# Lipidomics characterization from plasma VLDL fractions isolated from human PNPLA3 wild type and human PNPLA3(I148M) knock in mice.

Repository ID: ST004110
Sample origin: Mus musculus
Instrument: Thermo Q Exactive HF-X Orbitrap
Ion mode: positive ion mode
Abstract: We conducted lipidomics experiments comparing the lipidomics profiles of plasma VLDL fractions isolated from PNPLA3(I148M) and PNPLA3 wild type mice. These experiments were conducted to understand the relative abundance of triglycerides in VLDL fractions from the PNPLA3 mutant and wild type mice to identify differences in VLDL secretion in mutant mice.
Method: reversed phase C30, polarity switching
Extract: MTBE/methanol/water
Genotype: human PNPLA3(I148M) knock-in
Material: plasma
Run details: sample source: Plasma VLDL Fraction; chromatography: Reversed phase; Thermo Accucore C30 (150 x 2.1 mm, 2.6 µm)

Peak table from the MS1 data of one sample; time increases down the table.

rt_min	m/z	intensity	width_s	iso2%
22.80	432.2804	2.2e5	10	-
22.80	364.3053	2.0e5	20	-
22.80	255.2179	2.0e5	96	-
22.80	785.8227	2.0e5	58	-
22.80	665.4608	2.0e5	7	-
22.80	600.4695	1.9e5	5	-
22.80	283.1872	1.9e5	21	-
22.80	329.0051	1.9e5	27	-
22.80	355.3685	1.9e5	7	-
22.80	261.0659	1.8e5	32	-
22.80	996.9892	1.8e5	5	-
22.80	265.0037	1.6e5	6	-
22.80	271.1765	1.4e5	17	-
22.80	254.1612	1.4e5	11	-
22.80	281.2336	1.4e5	10	-
22.82	219.0861	3.1e5	21	-
22.82	211.1805	3.0e5	129	-
22.82	637.6248	2.6e5	148	-
22.82	272.9697	2.6e5	179	-
22.82	280.1759	2.2e5	60	-
22.82	306.3003	2.0e5	8	-
22.82	438.3360	1.7e5	8	-
22.82	567.4923	1.7e5	12	-
22.83	510.4051	3.7e5	15	-
22.83	384.3473	2.3e5	87	-
22.83	268.1399	1.6e5	14	-
22.84	351.3299	3.1e5	52	-
22.84	679.6353	2.9e5	125	-
22.84	293.1970	1.7e5	6	-
22.84	227.1868	1.6e5	10	-
22.84	204.1595	1.6e5	4	-
22.84	834.8474	1.5e5	8	-
22.86	665.5995	3.1e5	76	-
22.86	210.0985	2.3e5	35	-
22.86	1013.9956	1.7e5	28	-
22.87	890.8546	1.9e5	4	-
22.89	908.9745	3.3e5	187	-
22.89	938.0097	3.1e5	206	-
22.89	453.3255	1.9e5	32	-
22.89	649.6316	1.8e5	20	-
22.89	542.4268	1.6e5	9	-
22.89	251.1254	1.6e5	43	-
22.90	248.1869	2.5e5	16	-
22.90	1044.0311	2.3e5	10	-
22.90	757.6932	2.0e5	32	-
22.90	547.2892	1.6e5	16	-
22.90	806.8152	1.4e5	9	-
22.92	1077.1633	2.1e5	10	-
22.92	739.7043	1.9e5	20	-
22.92	1071.9399	1.8e5	15	-
22.92	677.6631	1.8e5	17	-
22.92	281.1594	1.8e5	5	-
22.92	249.1566	1.5e5	16	-
22.93	440.3139	1.2e5	7	-
22.95	337.2343	2.0e5	46	-
22.95	934.8799	2.0e5	5	-
22.95	605.6008	1.7e5	8	-
22.95	730.6598	1.6e5	8	-
22.95	524.3675	1.5e5	5	-
22.95	311.2076	1.5e5	6	-
22.95	407.3347	1.4e5	12	-
22.95	240.1530	1.3e5	9	-
22.96	210.0850	1.7e5	10	-
22.96	220.1058	1.6e5	10	-
22.96	425.2874	1.5e5	5	-
22.96	983.9829	1.4e5	7	-
22.98	739.6008	2.0e5	7	-
22.98	1100.0930	1.9e5	31	-
22.98	263.1115	1.5e5	13	-
22.99	415.2113	3.4e5	245	-
22.99	287.1466	2.9e5	153	-
22.99	228.1456	1.4e5	16	-
22.99	229.1049	1.4e5	5	-
23.00	432.2383	2.1e5	14	-
23.00	267.1434	1.7e5	23	-
23.00	311.2559	1.7e5	11	-
23.00	212.1758	1.7e5	15	-
23.00	331.2094	1.6e5	15	-
23.02	966.0417	3.6e5	149	-
23.02	571.4621	2.4e5	10	-
23.02	339.1776	1.7e5	9	-
23.02	705.6938	1.4e5	11	-
23.03	801.8181	1.8e5	14	-
23.03	1014.9995	1.7e5	9	-
23.03	212.1395	1.7e5	11	-
23.03	378.3210	1.6e5	14	-
23.03	647.6272	1.4e5	10	-
23.03	432.2808	1.4e5	8	-
23.03	733.7261	1.4e5	10	-
23.05	1042.0251	3.9e5	199	-
23.05	248.1120	2.3e5	49	-
23.05	829.7990	1.9e5	20	-
23.05	469.3933	1.8e5	18	-
23.05	277.2022	1.7e5	9	-
23.05	225.2074	1.3e5	10	-
23.05	327.1778	1.3e5	10	-
23.06	791.6900	2.1e5	27	-
23.06	668.6179	1.9e5	46	-
23.06	224.9263	1.7e5	12	-
23.06	731.7217	1.6e5	21	-
23.06	255.1451	1.6e5	18	-
23.06	466.3771	1.6e5	6	-
23.06	1105.1916	1.4e5	13	-
23.06	216.1595	1.2e5	10	-
23.08	969.8888	1.6e5	3	-
23.08	276.1568	1.6e5	12	-
23.08	322.2719	1.6e5	9	-
23.08	270.1561	1.6e5	10	-
23.08	222.1713	1.5e5	19	-
23.08	310.1123	1.5e5	7	-
23.09	1154.1532	2.5e5	173	-
23.09	381.3404	1.8e5	7	-
23.09	589.6035	1.7e5	10	-
23.09	830.7107	1.5e5	6	-
23.11	1068.0787	2.3e5	30	-
23.12	685.4363	3.8e5	146	-
23.12	1099.0928	3.8e5	180	-
23.12	1182.1835	1.9e5	14	-
23.12	475.3935	1.8e5	23	-
23.12	240.1453	1.7e5	7	-
23.12	337.1604	1.5e5	10	-
23.12	335.9782	1.4e5	10	-
23.14	813.8536	1.5e5	10	-
23.15	240.1530	1.6e5	13	-
23.17	294.9389	2.1e5	108	-
23.17	1013.9972	2.1e5	18	-
23.17	452.3581	1.7e5	24	-
23.17	365.1922	1.7e5	31	-
23.17	1078.1658	1.7e5	18	-
23.17	325.2599	1.4e5	7	-
23.17	610.5959	1.3e5	6	-
23.18	297.1671	2.2e5	24	-
23.18	750.7534	1.5e5	18	-
23.18	311.2079	1.5e5	10	-
23.18	293.1969	1.3e5	6	-
23.19	892.8696	2.0e5	7	-
23.19	372.2801	1.7e5	10	-
23.19	229.1049	1.6e5	7	-
23.19	757.7910	1.6e5	8	-
23.19	327.3004	1.4e5	5	-
23.21	231.1200	2.1e5	39	-
23.21	547.2888	1.5e5	10	-
23.21	293.2086	1.5e5	14	-
23.21	524.3677	1.4e5	5	-
23.21	320.1465	1.4e5	7	-
23.22	343.2457	1.8e5	23	-
23.22	542.4269	1.8e5	32	-
23.24	740.7018	2.0e5	46	-
23.24	341.1571	1.8e5	36	-
23.24	329.0050	1.8e5	58	-
23.24	730.6597	1.7e5	10	-
23.24	209.1649	1.5e5	6	-
23.24	252.1085	1.4e5	14	-
23.24	318.3004	1.2e5	8	-
23.24	212.1587	1.2e5	7	-
23.25	1077.1616	2.1e5	49	-
23.25	778.7845	1.7e5	17	-
23.25	775.6953	1.5e5	9	-
23.25	830.7104	1.4e5	5	-
23.25	327.2395	1.3e5	7	-
23.27	761.6710	3.3e5	143	-
23.27	332.1489	1.8e5	19	-
23.27	1096.1080	1.7e5	4	-
23.27	255.1450	1.7e5	12	-
23.27	235.1176	1.6e5	19	-
23.28	769.6926	2.1e5	35	-
23.28	610.5957	1.5e5	5	-
23.28	309.2033	1.5e5	22	-
23.28	360.3237	1.4e5	12	-
23.30	263.1866	1.8e5	26	-
23.30	339.1776	1.7e5	10	-
23.30	261.0657	1.6e5	5	-
23.30	365.1550	1.5e5	13	-
23.30	876.7603	1.2e5	9	-
23.31	246.1203	2.0e5	206	-
23.31	385.2927	2.0e5	22	-
23.31	311.1827	2.0e5	28	-
23.31	408.3320	1.9e5	12	-
23.31	281.2337	1.8e5	13	-
23.33	329.2447	1.3e5	10	-
23.34	392.2881	1.7e5	14	-
23.36	331.2092	1.9e5	13	-
23.36	605.5999	1.6e5	4	-
23.36	268.1399	1.6e5	26	-
23.36	225.2073	1.6e5	15	-
23.36	1044.0309	1.5e5	12	-
23.37	381.1495	3.2e5	223	-
23.37	990.8663	1.7e5	45	-
23.37	233.1009	1.2e5	8	-
23.38	466.3755	1.5e5	8	-
23.38	293.1721	1.4e5	4	-
23.40	593.5688	1.8e5	11	-
23.40	1182.1837	1.7e5	6	-
23.40	217.1198	1.7e5	31	-
23.40	829.8491	1.5e5	8	-
23.41	291.1557	1.4e5	7	-
23.43	1071.9401	2.2e5	52	-
23.43	1128.1253	2.1e5	13	-
23.43	320.2558	1.9e5	46	-
23.43	222.1714	1.8e5	10	-
23.43	420.3318	1.6e5	19	-
23.43	494.4771	1.6e5	9	-
23.43	335.2188	1.4e5	5	-
23.44	261.1962	2.0e5	38	-
23.44	313.9962	1.8e5	67	-
23.44	249.1562	1.7e5	17	-
23.44	750.7528	1.7e5	11	-
23.44	224.9263	1.7e5	6	-
23.44	258.1562	1.7e5	27	-
23.46	293.2698	2.6e5	243	-
23.46	357.1518	1.8e5	10	-
23.46	263.1115	1.5e5	6	-
23.46	335.9781	1.4e5	8	-
23.47	267.1433	1.8e5	12	-
23.47	815.7174	1.7e5	10	-
23.47	1014.9986	1.6e5	27	-
23.47	621.6001	1.6e5	21	-
23.47	432.2804	1.5e5	8	-
23.49	257.1360	2.1e5	22	-
23.49	291.2538	1.9e5	94	-
23.49	341.1569	1.8e5	38	-
23.49	425.2869	1.7e5	13	-
23.49	238.1162	1.7e5	4	-
23.49	524.3672	1.6e5	11	-
23.49	251.1253	1.6e5	22	-
23.50	213.0867	2.5e5	95	-
23.50	204.1595	2.4e5	120	-
23.50	859.7617	2.2e5	42	-
23.50	278.1601	1.9e5	48	-
23.50	341.1934	1.6e5	7	-
23.50	739.7038	1.4e5	10	-
23.51	337.1045	3.5e5	151	-
23.51	535.5027	2.1e5	39	-
23.51	286.2376	1.9e5	87	-
23.51	272.1856	1.5e5	25	-
23.51	311.2077	1.2e5	9	-
23.53	593.5687	1.9e5	17	-
23.53	224.9235	1.9e5	30	-
23.53	263.0815	1.8e5	64	-
23.53	230.1240	1.8e5	12	-
23.54	304.1209	2.0e5	17	-
23.54	213.1709	1.8e5	8	-
23.54	252.1812	1.8e5	10	-
23.54	419.3152	1.7e5	7	-
23.54	801.8177	1.4e5	8	-
23.56	294.1550	2.3e5	65	-
23.56	220.1057	2.0e5	17	-
23.56	309.2033	1.9e5	48	-
23.56	475.3935	1.8e5	25	-
23.56	705.6942	1.8e5	16	-
23.56	277.2019	1.4e5	22	-
23.56	367.1712	1.3e5	5	-
23.57	438.2277	3.4e5	218	-
23.57	551.2408	3.1e5	146	-
23.57	409.1981	2.5e5	152	-
23.57	311.2558	2.2e5	132	-
23.57	340.3322	2.1e5	117	-
23.57	356.2853	2.0e5	45	-
23.57	547.2888	2.0e5	13	-
23.57	457.2773	2.0e5	38	-
23.57	444.3237	2.0e5	42	-
23.57	313.1981	1.8e5	23	-
23.57	329.1570	1.4e5	9	-
23.57	329.2448	1.3e5	10	-
23.59	765.7199	2.4e5	142	-
23.59	343.2242	2.3e5	61	-
23.59	210.0850	1.9e5	45	-
23.59	365.1922	1.9e5	60	-
23.59	880.9430	1.7e5	8	-
23.59	466.3768	1.6e5	24	-
23.59	718.6160	1.2e5	7	-
23.59	212.1586	1.2e5	8	-
23.60	1096.1100	2.1e5	17	-
23.60	242.1247	1.8e5	7	-
23.60	309.1533	1.7e5	17	-
23.60	496.3849	1.7e5	26	-
23.60	757.7915	1.5e5	10	-
23.60	785.8225	1.3e5	9	-
23.60	365.1550	1.3e5	10	-
23.63	658.5103	1.7e5	15	-
23.63	1078.1663	1.6e5	8	-
23.63	408.3322	1.6e5	14	-
23.63	830.7105	1.6e5	14	-
23.63	778.7840	1.5e5	11	-
23.65	483.2720	2.5e5	120	-
23.65	757.6927	1.6e5	17	-
23.65	204.1241	1.5e5	6	-
23.66	321.2642	2.0e5	35	-
23.66	261.1962	1.8e5	17	-
23.66	337.2343	1.5e5	6	-
23.66	235.1177	1.4e5	4	-
23.67	301.1262	2.1e5	75	-
23.67	722.7213	2.0e5	57	-
23.67	293.1722	2.0e5	8	-
23.67	649.6315	1.9e5	14	-
23.67	1100.0943	1.9e5	32	-
23.67	571.4615	1.8e5	45	-
23.67	561.5721	1.8e5	47	-
23.67	669.6284	1.8e5	5	-
23.67	378.3209	1.5e5	7	-
23.67	245.1608	1.4e5	11	-
23.67	798.7209	1.4e5	16	-
23.69	295.2492	2.6e5	165	-
23.69	219.1451	2.6e5	246	-
23.69	210.0985	2.2e5	68	-
23.69	373.1833	2.0e5	59	-
23.70	406.2930	2.2e5	142	-
23.70	668.6177	2.1e5	52	-
23.70	360.3236	2.0e5	17	-
23.70	339.1775	1.9e5	35	-
23.70	335.2189	1.8e5	8	-
23.70	494.4768	1.8e5	10	-
23.70	791.6896	1.6e5	22	-
23.70	293.1968	1.4e5	7	-
23.72	216.1456	1.6e5	5	-
23.72	254.1612	1.6e5	17	-
23.72	281.2335	1.5e5	18	-
23.75	432.2382	2.1e5	44	-
23.75	261.2424	2.0e5	81	-
23.75	230.1241	1.7e5	10	-
23.75	407.3345	1.7e5	13	-
23.75	829.7989	1.5e5	8	-
23.75	211.0965	1.5e5	10	-
23.75	420.3319	1.4e5	19	-
23.76	332.1489	1.9e5	34	-
23.76	1013.9969	1.8e5	9	-
23.76	1069.0819	1.4e5	8	-
23.76	967.0440	1.2e5	7	-
23.78	1049.1313	2.9e5	148	-
23.78	252.1452	1.5e5	5	-
23.78	294.2278	1.3e5	8	-
23.79	1043.0292	3.7e5	191	-
23.79	217.1198	1.5e5	8	-
23.81	266.1475	2.4e5	110	-
23.81	757.6927	2.3e5	18	-
23.81	740.7016	1.6e5	7	-
23.81	213.1711	1.6e5	7	-
23.81	392.2883	1.4e5	8	-
23.81	677.6625	1.4e5	7	-
23.81	303.2541	1.3e5	9	-
23.82	327.1777	2.1e5	32	-
23.82	279.1438	2.1e5	49	-
23.82	452.3580	1.8e5	11	-
23.82	224.1501	1.5e5	6	-
23.82	320.1464	1.3e5	8	-
23.84	270.1424	2.3e5	78	-
23.84	518.2600	2.3e5	59	-
23.84	469.3933	2.3e5	37	-
23.84	331.2092	2.0e5	55	-
23.84	440.3138	1.8e5	39	-
23.84	329.1569	1.7e5	16	-
23.84	267.1431	1.6e5	6	-
23.84	791.6901	1.4e5	4	-
23.85	265.1270	3.1e5	145	-
23.85	276.1567	1.8e5	21	-
23.85	365.1549	1.7e5	13	-
23.86	212.1758	2.0e5	47	-
23.86	577.5693	1.9e5	35	-
23.86	830.7102	1.9e5	10	-
23.86	261.0658	1.8e5	27	-
23.86	309.1532	1.6e5	4	-
23.86	739.7034	1.5e5	8	-
23.88	283.2244	3.8e5	148	-
23.88	227.1002	3.7e5	149	-
23.88	787.6885	3.0e5	18	-
23.88	814.7151	2.7e5	146	-
23.88	204.1240	2.0e5	31	-
23.88	343.2457	1.9e5	48	-
23.89	542.4267	2.1e5	65	-
23.89	735.6386	1.9e5	17	-
23.89	335.2190	1.6e5	7	-
23.89	295.1513	1.3e5	6	-
23.91	251.1252	1.8e5	9	-
23.91	494.4772	1.8e5	7	-
23.91	293.1722	1.6e5	10	-
23.91	329.2447	1.5e5	5	-
23.91	876.7592	1.5e5	7	-
23.91	1037.0931	1.4e5	10	-
23.92	785.6888	3.7e5	131	-
23.92	249.1330	1.8e5	14	-
23.92	286.1340	1.5e5	10	-
23.92	341.1933	1.4e5	10	-
23.94	283.1873	2.0e5	24	-
23.94	1044.0311	2.0e5	12	-
23.94	750.7532	1.7e5	16	-
23.94	245.1360	1.6e5	18	-
23.95	1013.9963	2.4e5	6	-
23.95	320.2558	2.2e5	32	-
23.95	224.9230	1.9e5	13	-
23.95	211.0965	1.8e5	15	-
23.95	1078.1653	1.8e5	8	-
23.97	1022.1037	3.3e5	102	-
23.97	215.1755	2.5e5	150	-
23.97	593.5687	2.0e5	26	-
23.97	222.1348	2.0e5	14	-
23.97	277.2020	1.5e5	15	-
23.97	325.2596	1.4e5	8	-
23.98	1068.0776	2.1e5	13	-
23.98	235.1175	1.8e5	19	-
23.98	281.2334	1.5e5	10	-
